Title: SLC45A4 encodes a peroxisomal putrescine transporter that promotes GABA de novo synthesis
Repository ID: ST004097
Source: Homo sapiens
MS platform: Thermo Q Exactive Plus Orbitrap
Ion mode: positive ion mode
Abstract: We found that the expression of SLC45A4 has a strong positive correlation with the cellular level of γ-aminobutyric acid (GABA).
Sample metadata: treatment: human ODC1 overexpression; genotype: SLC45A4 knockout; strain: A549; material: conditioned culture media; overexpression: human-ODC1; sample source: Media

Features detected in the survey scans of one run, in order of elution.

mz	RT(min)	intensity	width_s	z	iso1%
556.909	4.60	1.0e5	7	-	-
576.910	4.60	7.1e4	14	-	-
553.913	4.60	6.8e4	14	-	-
289.101	4.60	5.1e4	7	-	-
247.154	4.61	3.9e4	25	-	-
160.097	4.61	4.9e4	20	-	-
262.113	4.61	4.1e4	17	-	-
218.139	4.63	4.0e4	11	-	-
597.912	4.63	1.6e5	7	-	-
614.939	4.63	1.3e5	6	-	-
535.883	4.64	1.1e5	14	-	-
588.959	4.64	6.2e4	10	-	-
595.935	4.64	5.5e4	10	-	-
354.264	4.64	4.7e4	76	-	-
214.988	4.71	7.6e4	21	-	-
226.129	4.74	1.5e5	10	-	-
242.100	4.74	1.2e5	11	-	-
220.118	4.74	1.5e5	9	-	-
355.112	4.74	8.4e4	16	-	-
102.038	4.75	9.7e4	16	-	-
148.043	4.75	7.3e4	15	-	-
307.111	4.75	6.4e4	11	-	-
496.304	4.75	4.0e4	15	-	-
104.053	4.76	1.4e5	16	-	-
187.058	4.77	1.1e5	41	-	-
151.062	4.77	1.7e5	16	-	-
397.080	4.77	7.2e4	7	-	-
152.054	4.78	1.4e5	17	-	-
309.127	4.79	4.7e4	8	-	-
144.102	4.82	2.0e5	11	-	-
227.991	4.83	5.5e4	16	-	-
306.011	4.87	4.0e4	5	-	-
140.068	4.92	5.4e4	11	-	-
301.056	4.92	4.9e4	45	-	-
105.105	4.92	4.2e4	5	-	-
174.128	4.92	3.8e4	39	-	-
145.134	4.93	4.6e4	21	-	-
129.018	4.94	3.8e4	42	-	-
230.989	4.96	1.2e5	119	-	-
552.910	4.98	1.8e5	4	-	-
199.073	4.98	3.9e4	30	-	-
569.937	4.98	1.3e5	3	-	-
535.883	4.98	6.0e4	3	-	-
287.100	4.98	4.9e4	43	-	-
576.910	4.98	4.7e4	3	-	-
119.085	4.98	4.5e4	42	-	-
210.041	4.99	3.9e4	31	-	-
243.083	5.00	4.2e4	47	-	-
392.288	5.00	3.9e4	31	-	-
247.034	5.01	1.1e5	41	-	-
254.005	5.02	1.7e5	120	-	-
249.050	5.02	1.6e5	47	-	-
363.228	5.02	4.4e4	54	-	-
185.081	5.07	4.8e4	86	-	-
232.023	5.07	7.2e4	47	-	-
264.060	5.08	1.0e5	42	-	-
488.395	5.09	3.9e4	28	-	-
614.939	5.10	1.1e5	3	-	-
228.196	5.10	5.9e4	42	-	-
139.050	5.10	1.8e5	12	-	-
289.293	5.13	4.1e4	53	-	-
240.196	5.14	3.7e4	20	-	-
569.937	5.15	1.8e5	3	-	-
597.912	5.15	1.3e5	2	-	-
214.988	5.15	1.1e5	4	-	-
535.883	5.15	8.7e4	3	-	-
576.910	5.15	7.4e4	3	-	-
540.890	5.15	6.1e4	5	-	-
256.014	5.15	4.3e4	2	-	-
259.105	5.16	4.9e4	48	-	-
291.253	5.16	3.9e4	32	-	-
227.991	5.16	4.1e4	6	-	-
133.983	5.19	1.5e5	7	-	-
160.062	5.19	6.1e4	27	-	-
252.189	5.19	5.1e4	208	-	-
269.016	5.19	1.3e5	119	-	-
182.102	5.19	5.8e4	7	-	-
304.285	5.20	6.1e4	23	-	-
182.978	5.21	1.9e5	133	-	-
205.147	5.21	8.9e4	10	-	-
123.081	5.21	3.9e4	17	-	-
369.223	5.21	4.7e4	50	-	-
322.186	5.21	4.2e4	15	-	-
184.133	5.21	4.1e4	23	-	-
195.186	5.21	3.8e4	43	-	-
327.141	5.22	6.5e4	9	-	-
230.248	5.22	5.7e4	25	-	-
326.217	5.22	4.7e4	20	-	-
403.101	5.22	4.4e4	30	-	-
326.196	5.22	3.9e4	4	-	-
307.186	5.22	1.1e5	14	-	-
437.291	5.22	1.0e5	6	-	-
415.278	5.22	8.7e4	6	2	38
504.338	5.22	8.3e4	13	-	-
592.390	5.22	8.2e4	6	-	-
460.312	5.22	7.2e4	12	-	-
636.417	5.22	6.8e4	9	-	-
680.442	5.22	6.6e4	9	-	-
481.317	5.22	6.5e4	7	2	64
416.286	5.22	6.1e4	20	-	-
